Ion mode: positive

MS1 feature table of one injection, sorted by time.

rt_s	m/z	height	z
685	145.950	1.5e1	-
685	479.310	1.1e1	-
686	141.968	7.6e1	-
686	159.969	1.9e1	-
686	101.014	6.7e0	-
687	160.997	5.1e0	-
688	182.980	5.9e1	-
688	244.917	4.1e0	-
688	254.916	1.2e1	-
688	109.511	4.1e0	-
689	186.961	8.6e1	-
689	274.842	9.5e0	-
689	141.963	8.4e1	-
689	156.982	2.8e1	-
690	100.510	4.2e1	-
690	157.992	1.4e1	-
690	101.037	1.2e1	-
690	949.449	3.0e0	-
691	282.902	1.6e1	-
691	183.979	1.0e1	-
691	143.960	3.7e1	-
691	145.954	1.5e1	-
691	213.896	5.1e0	-
692	112.521	3.2e1	-
692	223.990	3.1e1	-
692	101.073	2.6e1	-
692	100.009	8.1e0	-
693	169.980	1.1e1	-
693	147.962	9.1e0	-
694	154.983	4.0e1	-
694	102.509	6.1e0	-
696	241.888	4.1e1	-
696	299.905	6.1e0	-
696	148.977	1.1e1	-
696	100.018	1.0e1	-
696	101.508	6.2e0	-
697	110.020	7.6e1	-
697	140.990	3.3e1	-
697	129.041	9.0e0	-
697	147.071	3.0e0	-
698	101.071	2.9e1	-
698	108.528	3.0e0	-
699	152.998	3.0e0	-
700	112.965	1.1e1	-
700	117.961	6.1e0	-
700	126.961	5.4e0	-
700	143.957	3.7e1	-
700	286.907	6.1e0	-
701	112.519	3.3e1	-
701	124.959	8.1e0	-
701	113.968	4.3e1	1
701	100.013	1.7e1	-
701	109.028	6.7e0	-
702	141.967	8.5e1	-
702	100.512	4.9e1	-
702	115.960	1.3e1	-
703	284.918	1.7e1	-
703	101.511	7.1e0	-
704	199.999	8.1e0	-
704	101.004	6.1e0	-
704	149.985	5.9e0	-
704	154.970	3.8e1	-
704	125.969	1.4e1	-
704	139.018	1.3e1	-
704	144.974	1.2e1	-
705	147.985	8.6e0	-
705	143.966	4.6e1	-
705	166.962	1.4e1	-
706	159.971	2.3e1	-
706	114.970	8.1e0	-
707	165.988	2.1e1	-
707	169.975	1.0e1	-
709	112.518	3.7e1	-
709	145.959	2.0e1	-
709	100.014	1.1e1	-
709	225.016	8.1e0	-
709	163.986	4.1e0	-
709	147.974	1.3e1	-
709	454.346	3.0e0	-
710	128.956	3.2e1	-
711	100.508	4.7e1	-
711	101.073	2.9e1	-
711	142.982	2.2e1	-
711	303.871	1.1e1	-
711	137.973	6.8e0	-
712	109.023	7.1e0	-
712	113.517	7.1e0	-
713	113.971	3.7e1	-
713	153.984	2.0e1	-
713	142.987	1.6e1	-
713	156.953	9.7e0	-
713	188.993	6.8e0	-
713	139.991	4.4e1	-
713	166.970	9.1e0	-
713	114.021	8.1e0	-
714	141.966	8.3e1	-
714	128.950	2.2e1	-
714	146.993	5.1e0	-
714	445.317	5.5e1	-
714	130.972	4.6e1	-
714	139.023	2.2e1	-
714	410.344	1.0e1	-
714	208.951	5.1e0	-
715	115.972	1.4e1	-
715	130.010	9.1e0	-
717	108.024	1.1e1	-
717	102.088	4.2e0	-
717	141.962	8.3e1	-
717	129.055	1.1e1	-
718	143.963	4.4e1	-
718	101.073	2.4e1	-
718	110.021	8.3e1	-
718	111.522	5.7e1	-
719	114.978	6.1e0	-
720	159.993	7.2e0	-
721	113.019	2.8e1	-
722	102.513	8.1e0	-
722	140.952	2.2e1	-
723	137.965	1.1e1	-
723	113.970	3.5e1	-
724	130.972	3.5e1	-
724	153.977	2.3e1	-
725	112.520	4.1e1	-
725	140.996	3.4e1	-
725	113.015	3.2e1	-
725	156.975	2.0e1	-
725	291.247	9.1e0	-
726	357.268	6.9e1	-
726	158.005	1.9e1	-
726	269.234	9.6e0	-
727	114.018	1.3e1	-
727	139.987	3.7e1	-
727	101.013	1.0e1	-
728	401.292	6.9e1	-
728	102.505	8.6e0	-
729	113.968	3.8e1	-
729	110.519	1.5e1	-
729	286.919	1.2e1	-
729	110.019	7.3e1	-
730	143.962	5.2e1	-
730	178.984	1.1e1	-
730	149.954	2.2e1	-
730	102.036	6.5e0	-
731	489.326	2.8e1	-
731	151.952	9.3e0	-
732	139.991	6.4e1	-
732	101.506	6.1e0	-
732	113.965	3.4e1	-
733	313.241	4.5e1	-
733	108.025	9.1e0	-
733	259.897	7.1e0	-
734	111.521	6.0e1	-
734	101.075	2.3e1	-
734	153.948	1.4e1	-
734	111.973	8.1e0	-
734	124.977	4.7e0	-
734	223.988	7.1e1	-
734	241.889	4.2e1	-
734	154.995	3.1e1	-
735	147.969	1.0e1	-
735	303.907	9.1e0	-
736	100.016	1.3e1	-
736	126.975	1.9e1	-
736	497.362	1.5e1	-
737	241.893	3.9e1	-
737	113.968	2.9e1	-
737	108.020	1.4e1	-
738	158.010	1.5e1	-
738	340.336	7.5e0	-
739	144.992	2.1e1	-
739	119.051	6.1e0	-
740	130.967	3.1e1	-
740	186.000	9.4e0	-
740	100.510	5.9e1	-
740	113.014	2.8e1	-
740	140.950	2.6e1	-
741	108.521	5.1e0	-
742	103.513	6.1e0	-
742	139.989	4.6e1	-
742	130.009	1.0e1	-
743	223.992	7.2e1	-
743	113.020	3.3e1	-
743	157.999	1.7e1	-
744	110.020	8.8e1	-
744	166.969	1.0e1	-
744	108.957	8.1e0	-
745	113.967	3.2e1	-
746	112.519	4.3e1	-
746	130.969	3.5e1	-
746	143.007	8.8e0	-
748	109.019	6.7e0	-
749	124.973	6.4e0	-
749	125.967	1.5e1	-
749	108.025	1.1e1	-
750	303.881	1.7e1	-
750	101.074	2.4e1	-
751	137.974	1.4e1	-
751	156.983	1.4e1	-
752	241.886	4.4e1	-
752	115.966	1.6e1	-
